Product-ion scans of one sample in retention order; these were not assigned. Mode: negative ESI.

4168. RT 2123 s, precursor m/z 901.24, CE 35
575.06 <26>
707.12 <999>
708.06 <301>
721.11 <59>
725.07 <552>
726.07 <160>
739.03 <239>
740.05 <71>
751.06 <30>
833.33 <30>

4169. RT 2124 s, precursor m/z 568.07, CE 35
206.90 <221>
218.92 <95>
304.08 <148>
347.08 <22>
347.80 <999>
432.67 <26>
499.61 <22>
500.78 <51>
520.77 <35>
522.87 <36>
536.26 <23>
538.14 <47>
559.59 <24>

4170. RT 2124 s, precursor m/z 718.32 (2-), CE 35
578.07 <206>
649.11 <202>
650.42 <96>
671.01 <112>
672.29 <782>
673.34 <126>
674.19 <109>
686.06 <175>
694.41 <329>
695.06 <999>
695.67 <697>
696.43 <96>
1345.28 <654>
1346.57 <260>

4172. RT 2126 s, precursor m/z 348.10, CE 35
206.99 <999>
208.06 <30>
278.82 <23>
290.85 <232>
304.01 <939>
305.04 <53>

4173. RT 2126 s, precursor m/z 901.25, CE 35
575.27 <25>
601.17 <21>
707.03 <999>
708.15 <301>
721.11 <73>
725.18 <569>
726.12 <120>
739.10 <185>
740.21 <90>
751.01 <33>
833.39 <28>
854.78 <20>

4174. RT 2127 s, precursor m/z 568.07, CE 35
207.05 <280>
219.03 <21>
304.05 <201>
347.79 <999>
348.89 <49>
498.65 <35>
500.76 <77>
520.22 <40>
521.01 <61>
521.75 <42>
522.88 <44>
535.82 <28>
537.13 <35>
539.35 <20>

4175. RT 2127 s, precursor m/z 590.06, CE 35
206.91 <760>
304.11 <608>
449.03 <999>
449.90 <166>
496.81 <164>
520.58 <249>
522.19 <470>
522.84 <418>
531.87 <547>
541.78 <164>
542.80 <267>
544.35 <247>
545.18 <208>
571.19 <279>

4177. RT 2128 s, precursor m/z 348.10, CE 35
207.01 <981>
208.01 <36>
278.84 <21>
290.80 <285>
304.00 <999>
305.10 <55>

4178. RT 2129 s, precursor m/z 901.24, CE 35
707.03 <999>
708.11 <354>
721.19 <43>
725.11 <506>
726.23 <157>
739.17 <193>
740.27 <91>
832.53 <58>
833.47 <51>
854.32 <37>
855.32 <25>
856.13 <26>
868.12 <28>
880.99 <62>

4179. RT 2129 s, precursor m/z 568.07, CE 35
206.93 <120>
218.92 <62>
304.00 <145>
347.80 <999>
348.88 <68>
498.62 <30>
499.85 <32>
500.76 <24>
508.97 <25>
510.94 <23>
521.18 <72>
521.99 <51>

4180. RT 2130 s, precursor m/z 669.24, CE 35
261.92 <89>
447.00 <93>
447.90 <20>
465.02 <28>
507.03 <999>
508.00 <207>
522.97 <20>
621.11 <26>
626.23 <36>

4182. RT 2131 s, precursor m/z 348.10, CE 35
206.96 <990>
208.05 <30>
278.87 <29>
290.90 <268>
304.02 <999>
305.17 <32>

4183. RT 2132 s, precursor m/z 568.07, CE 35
206.96 <127>
218.89 <46>
303.95 <172>
304.57 <25>
347.80 <999>
348.89 <83>
415.95 <35>
432.90 <44>
500.61 <32>
520.94 <119>
522.04 <57>
523.01 <74>
535.81 <20>
549.11 <42>

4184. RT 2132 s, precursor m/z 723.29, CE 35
617.11 <53>
647.26 <47>
649.09 <999>
650.24 <250>
653.76 <48>
654.63 <28>
659.12 <33>
660.18 <39>
677.20 <59>
678.14 <57>
689.10 <57>
691.09 <340>
692.19 <153>
706.06 <28>

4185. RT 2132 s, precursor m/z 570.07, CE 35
206.89 <186>
220.97 <51>
304.00 <172>
347.76 <999>
348.80 <372>
349.89 <84>
432.74 <42>
500.64 <65>
501.68 <46>
502.69 <107>
522.66 <55>
523.76 <69>
525.03 <73>
527.13 <44>

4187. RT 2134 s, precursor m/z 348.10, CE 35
206.96 <999>
208.06 <22>
290.80 <260>
304.01 <965>
305.07 <47>

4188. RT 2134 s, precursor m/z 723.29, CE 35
617.23 <61>
649.11 <999>
650.21 <268>
652.85 <29>
653.85 <41>
659.00 <52>
663.00 <24>
675.85 <21>
676.87 <30>
677.75 <36>
689.16 <46>
690.35 <42>
691.17 <326>
692.21 <145>

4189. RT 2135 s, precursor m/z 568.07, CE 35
207.07 <151>
219.00 <35>
304.05 <139>
347.81 <999>
348.98 <79>
432.71 <33>
499.30 <40>
500.83 <49>
509.00 <30>
510.65 <28>
522.86 <52>
534.22 <32>
535.96 <41>
548.42 <31>

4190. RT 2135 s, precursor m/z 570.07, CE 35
207.05 <179>
218.87 <64>
304.11 <218>
304.98 <146>
347.16 <75>
347.80 <999>
348.92 <384>
349.96 <136>
432.76 <40>
500.86 <114>
502.03 <68>
523.06 <50>
527.15 <53>
536.73 <84>

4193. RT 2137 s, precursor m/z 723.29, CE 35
564.18 <31>
617.10 <38>
618.07 <35>
647.12 <30>
649.10 <999>
650.18 <253>
653.80 <41>
654.84 <39>
659.23 <39>
677.15 <90>
689.16 <121>
690.37 <103>
691.11 <458>
692.16 <192>

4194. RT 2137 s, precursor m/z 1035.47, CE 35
991.27 <999>

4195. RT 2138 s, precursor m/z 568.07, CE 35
206.83 <94>
218.78 <39>
303.97 <83>
322.93 <26>
347.89 <999>
348.91 <71>
498.84 <59>
500.82 <66>
509.02 <39>
521.05 <39>
521.93 <55>
534.16 <26>
536.05 <67>
549.88 <25>

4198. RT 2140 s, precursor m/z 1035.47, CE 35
991.37 <999>

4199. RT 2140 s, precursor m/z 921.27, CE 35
301.03 <54>
591.08 <33>
609.14 <55>
723.04 <307>
724.10 <97>
727.77 <20>
741.07 <999>
742.05 <315>
743.04 <20>
873.21 <25>
877.12 <548>
878.16 <228>
879.07 <20>
902.99 <63>

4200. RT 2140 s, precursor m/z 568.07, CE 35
206.93 <155>
218.87 <53>
304.17 <152>
347.90 <999>
348.86 <43>
432.92 <56>
498.75 <59>
500.48 <56>
501.11 <37>
520.17 <42>
521.38 <67>
522.59 <53>
535.51 <32>
536.23 <47>

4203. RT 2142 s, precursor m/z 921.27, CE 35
301.04 <38>
609.14 <48>
723.11 <336>
724.17 <141>
741.08 <999>
742.06 <290>
877.14 <509>
878.22 <198>
903.12 <49>
904.22 <31>

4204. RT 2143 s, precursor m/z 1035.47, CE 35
991.33 <999>

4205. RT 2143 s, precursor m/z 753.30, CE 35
720.99 <999>

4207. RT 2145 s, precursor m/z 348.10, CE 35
206.93 <972>
208.05 <31>
290.83 <255>
304.03 <999>
305.06 <78>

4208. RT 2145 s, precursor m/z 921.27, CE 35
301.01 <34>
609.09 <64>
619.26 <20>
723.03 <359>
724.12 <116>
741.06 <999>
742.07 <329>
877.15 <550>
878.13 <208>
903.01 <43>
904.27 <26>

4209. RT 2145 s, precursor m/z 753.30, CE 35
721.05 <999>

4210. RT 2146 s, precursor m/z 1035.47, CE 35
991.36 <999>
992.21 <25>

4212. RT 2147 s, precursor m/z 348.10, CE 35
207.02 <999>
208.09 <53>
278.82 <30>
290.80 <263>
304.01 <981>
305.07 <84>

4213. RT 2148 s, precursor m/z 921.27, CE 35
300.00 <20>
300.95 <49>
609.08 <69>
619.10 <20>
715.25 <24>
723.10 <298>
724.02 <98>
741.13 <999>
742.09 <278>
877.12 <532>
878.20 <181>
903.22 <35>

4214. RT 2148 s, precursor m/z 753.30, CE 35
721.04 <999>

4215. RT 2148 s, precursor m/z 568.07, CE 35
206.95 <157>
218.92 <39>
304.11 <108>
347.86 <999>
500.88 <20>
504.04 <25>
508.94 <32>
510.90 <40>
521.30 <78>
522.32 <76>
523.10 <63>
524.28 <49>
536.15 <197>
537.21 <36>

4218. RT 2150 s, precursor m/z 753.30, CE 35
721.00 <999>

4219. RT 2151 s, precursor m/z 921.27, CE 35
301.06 <33>
609.19 <41>
715.35 <40>
723.06 <306>
724.15 <127>
727.87 <38>
741.02 <999>
742.05 <341>
872.98 <60>
875.12 <38>
877.13 <604>
878.17 <175>
903.20 <59>
904.16 <24>

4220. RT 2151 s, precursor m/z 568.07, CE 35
207.11 <185>
304.00 <167>
347.90 <999>
348.92 <31>
492.34 <21>
498.58 <84>
499.51 <31>
500.52 <24>
521.93 <66>
522.91 <79>
535.99 <325>
537.00 <101>

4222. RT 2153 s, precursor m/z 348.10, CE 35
206.98 <999>
208.13 <50>
278.85 <25>
290.90 <246>
303.98 <974>
305.10 <80>

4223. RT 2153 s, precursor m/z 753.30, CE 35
721.08 <999>

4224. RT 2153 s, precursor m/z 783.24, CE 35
222.99 <999>
427.17 <405>
527.06 <946>
545.18 <456>
559.22 <290>
619.36 <459>
645.49 <179>
646.47 <150>
714.06 <296>
734.65 <199>
736.86 <186>
746.24 <220>
751.10 <307>
765.15 <171>

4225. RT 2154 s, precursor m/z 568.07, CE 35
207.01 <326>
218.96 <35>
304.19 <204>
347.32 <63>
347.94 <999>
348.73 <36>
415.84 <54>
498.86 <39>
500.75 <84>
521.10 <56>
521.97 <48>
522.96 <150>
536.07 <460>
537.34 <44>

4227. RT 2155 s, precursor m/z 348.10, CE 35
207.00 <968>
208.07 <35>
278.84 <20>
290.95 <239>
303.98 <999>
305.09 <53>

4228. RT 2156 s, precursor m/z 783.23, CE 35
223.08 <796>
426.77 <382>
527.05 <999>
527.82 <222>
545.04 <537>
546.27 <206>
559.08 <556>
577.05 <283>
619.10 <286>
620.11 <501>
715.71 <239>
735.00 <332>
736.35 <544>
765.17 <196>

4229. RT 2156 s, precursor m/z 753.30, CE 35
678.85 <23>
705.50 <35>
706.56 <37>
720.98 <999>
721.69 <20>
733.01 <21>

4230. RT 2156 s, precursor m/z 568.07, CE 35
207.01 <182>
218.86 <46>
304.06 <154>
305.13 <30>
347.84 <999>
348.89 <45>
499.87 <43>
500.78 <36>
520.86 <49>
521.76 <46>
522.96 <35>
524.00 <33>
535.99 <165>
537.31 <54>

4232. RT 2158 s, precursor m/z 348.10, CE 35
206.98 <935>
208.08 <46>
278.84 <30>
290.87 <251>
303.99 <999>
305.05 <70>

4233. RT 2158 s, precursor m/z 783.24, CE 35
222.96 <578>
426.97 <181>
527.05 <999>
527.97 <111>
545.11 <695>
559.10 <139>
576.88 <184>
631.38 <154>
735.68 <304>
737.14 <155>
745.14 <133>
749.42 <104>
751.05 <314>
763.25 <146>

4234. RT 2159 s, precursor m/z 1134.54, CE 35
1088.20 <999>

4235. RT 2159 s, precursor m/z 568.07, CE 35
206.96 <128>
218.85 <34>
303.95 <157>
347.76 <999>
348.88 <70>
432.82 <30>
498.61 <39>
499.73 <30>
500.76 <23>
506.25 <22>
521.59 <86>
522.94 <23>
535.98 <60>
549.83 <39>

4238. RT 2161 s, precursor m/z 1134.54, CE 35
1088.17 <999>

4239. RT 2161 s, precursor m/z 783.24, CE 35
223.06 <999>
527.16 <967>
528.01 <441>
545.13 <540>
559.16 <289>
560.31 <192>
714.93 <237>
719.25 <218>
735.96 <487>
738.02 <230>
745.00 <254>
751.09 <983>
755.21 <244>
764.59 <209>

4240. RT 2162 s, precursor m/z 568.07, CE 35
207.02 <235>
218.94 <77>
304.14 <154>
347.78 <999>
348.84 <60>
432.58 <21>
482.98 <36>
498.75 <37>
500.65 <31>
520.89 <50>
521.65 <43>
522.98 <50>
524.37 <35>
536.36 <54>

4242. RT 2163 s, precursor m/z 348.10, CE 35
206.99 <921>
208.12 <25>
278.95 <25>
290.96 <264>
304.02 <999>
304.98 <46>

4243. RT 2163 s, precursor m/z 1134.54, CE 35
1088.24 <999>

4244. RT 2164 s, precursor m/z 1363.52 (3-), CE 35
1315.75 <193>
1325.04 <301>
1326.04 <199>
1327.02 <553>
1329.49 <299>
1330.20 <222>
1330.82 <624>
1331.67 <333>
1335.25 <222>
1337.54 <545>
1340.68 <477>
1341.73 <999>
1342.75 <487>
1348.42 <187>

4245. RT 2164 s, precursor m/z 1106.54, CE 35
1060.19 <999>

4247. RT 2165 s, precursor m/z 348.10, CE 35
206.95 <937>
208.10 <40>
279.00 <23>
290.85 <247>
304.02 <999>
305.02 <60>

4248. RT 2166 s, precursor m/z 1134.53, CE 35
1088.31 <999>

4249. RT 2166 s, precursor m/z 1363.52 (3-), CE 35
1315.81 <239>
1319.63 <195>
1324.57 <306>
1326.54 <287>
1327.32 <330>
1329.61 <284>
1330.22 <266>
1330.84 <648>
1337.02 <274>
1337.81 <299>
1340.71 <399>
1341.71 <999>
1342.66 <588>
1348.30 <183>

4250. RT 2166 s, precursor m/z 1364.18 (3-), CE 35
1319.85 <255>
1326.40 <279>
1328.11 <303>
1329.58 <281>
1330.50 <659>
1331.23 <387>
1332.00 <274>
1336.15 <390>
1337.07 <290>
1337.89 <386>
1340.76 <399>
1341.75 <999>
1342.63 <711>
1348.34 <329>

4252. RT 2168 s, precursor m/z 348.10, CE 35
207.00 <936>
208.10 <29>
278.95 <23>
290.88 <284>
303.95 <999>
305.00 <42>

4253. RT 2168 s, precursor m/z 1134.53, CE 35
1088.32 <999>

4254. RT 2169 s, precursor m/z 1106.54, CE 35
1060.25 <999>

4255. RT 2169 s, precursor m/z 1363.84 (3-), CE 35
1316.26 <176>
1319.69 <174>
1321.69 <170>
1326.77 <347>
1327.67 <468>
1329.08 <197>
1330.16 <348>
1330.98 <638>
1332.09 <188>
1337.27 <401>
1338.15 <180>
1341.10 <659>
1342.12 <999>
1343.34 <313>

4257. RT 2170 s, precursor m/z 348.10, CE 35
206.97 <999>
208.04 <38>
290.86 <233>
304.03 <914>
305.02 <53>

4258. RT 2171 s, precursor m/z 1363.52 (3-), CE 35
1316.37 <299>
1326.15 <436>
1327.52 <538>
1328.28 <300>
1329.80 <411>
1330.55 <624>
1331.19 <670>
1334.52 <321>
1337.16 <393>
1337.92 <365>
1340.66 <553>
1341.57 <999>
1342.22 <531>
1342.89 <426>

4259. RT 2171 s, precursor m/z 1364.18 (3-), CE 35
1315.66 <195>
1316.71 <175>
1326.73 <264>
1327.70 <258>
1329.59 <275>
1330.68 <607>
1331.56 <278>
1334.71 <294>
1336.40 <223>
1337.25 <351>
1340.78 <276>
1341.72 <999>
1342.54 <534>
1348.36 <240>

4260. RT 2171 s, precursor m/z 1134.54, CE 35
1086.00 <27>
1087.72 <61>
1088.37 <999>

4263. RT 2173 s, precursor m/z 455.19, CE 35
269.03 <121>
318.53 <142>
370.05 <211>
374.02 <135>
387.07 <190>
397.00 <372>
408.04 <310>
409.03 <310>
409.95 <412>
410.90 <747>
412.00 <999>
435.77 <178>
436.40 <145>
437.13 <161>

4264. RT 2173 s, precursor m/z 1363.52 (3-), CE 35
1310.48 <190>
1315.62 <313>
1320.78 <207>
1326.87 <455>
1327.66 <308>
1329.87 <427>
1330.72 <622>
1331.56 <385>
1334.64 <195>
1337.06 <376>
1337.86 <493>
1340.58 <540>
1341.72 <999>
1342.72 <440>

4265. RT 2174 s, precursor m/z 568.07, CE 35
181.10 <31>
207.07 <172>
218.70 <47>
304.08 <124>
305.18 <24>
347.77 <999>
348.67 <45>
482.69 <22>
499.76 <33>
500.56 <60>
520.99 <26>
522.00 <63>
522.80 <26>
537.44 <26>

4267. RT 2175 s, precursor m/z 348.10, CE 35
206.95 <995>
207.96 <44>
278.91 <37>
290.82 <227>
304.02 <999>
305.14 <65>

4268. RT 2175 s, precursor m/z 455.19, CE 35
235.08 <92>
263.02 <134>
295.96 <93>
347.71 <154>
385.91 <182>
386.78 <451>
388.14 <116>
388.82 <101>
396.94 <93>
398.98 <100>
408.89 <999>
409.99 <414>
411.09 <478>
412.01 <735>

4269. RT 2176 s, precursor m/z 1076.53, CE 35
1028.40 <81>
1029.66 <108>
1030.32 <999>

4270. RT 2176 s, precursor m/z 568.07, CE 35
207.03 <140>
218.97 <29>
261.06 <21>
304.15 <136>
347.26 <44>
347.94 <999>
415.63 <23>
498.89 <22>
500.18 <38>
500.94 <44>
509.08 <30>
521.56 <22>
522.99 <76>

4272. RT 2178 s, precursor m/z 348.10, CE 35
207.03 <972>
208.04 <31>
278.85 <23>
290.92 <266>
304.00 <999>
304.92 <44>

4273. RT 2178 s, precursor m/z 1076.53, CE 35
1028.52 <24>
1030.34 <999>

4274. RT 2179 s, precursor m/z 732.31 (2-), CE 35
686.15 <274>
686.79 <73>
709.16 <999>

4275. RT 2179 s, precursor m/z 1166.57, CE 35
1005.87 <118>
1006.83 <26>
1120.21 <999>

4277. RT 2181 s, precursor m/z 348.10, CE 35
207.00 <898>
208.11 <50>
278.98 <29>
290.89 <268>
304.05 <999>
305.10 <76>

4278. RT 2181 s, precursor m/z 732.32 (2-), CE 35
686.24 <418>
708.95 <999>
709.67 <203>

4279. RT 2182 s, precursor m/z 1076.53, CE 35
1029.79 <127>
1030.41 <999>

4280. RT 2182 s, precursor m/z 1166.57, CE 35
1005.87 <139>
1006.97 <21>
1118.37 <25>
1119.19 <58>
1120.23 <999>

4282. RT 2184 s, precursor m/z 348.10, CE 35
206.94 <958>
208.07 <23>
290.80 <232>
303.98 <999>
305.08 <49>

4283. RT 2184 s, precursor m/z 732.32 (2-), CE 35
686.31 <409>
709.08 <999>

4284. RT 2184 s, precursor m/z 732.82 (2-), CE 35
686.35 <531>
687.31 <45>
708.94 <999>
709.70 <569>

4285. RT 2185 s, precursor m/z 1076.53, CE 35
1030.26 <999>

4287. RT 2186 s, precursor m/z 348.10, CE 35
206.93 <984>
207.97 <37>
279.00 <25>
290.89 <247>
304.05 <999>
305.20 <56>

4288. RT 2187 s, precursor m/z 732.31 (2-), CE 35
686.34 <389>
708.43 <54>
709.13 <999>

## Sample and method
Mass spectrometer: Thermo Scientific LTQ FT
Accession: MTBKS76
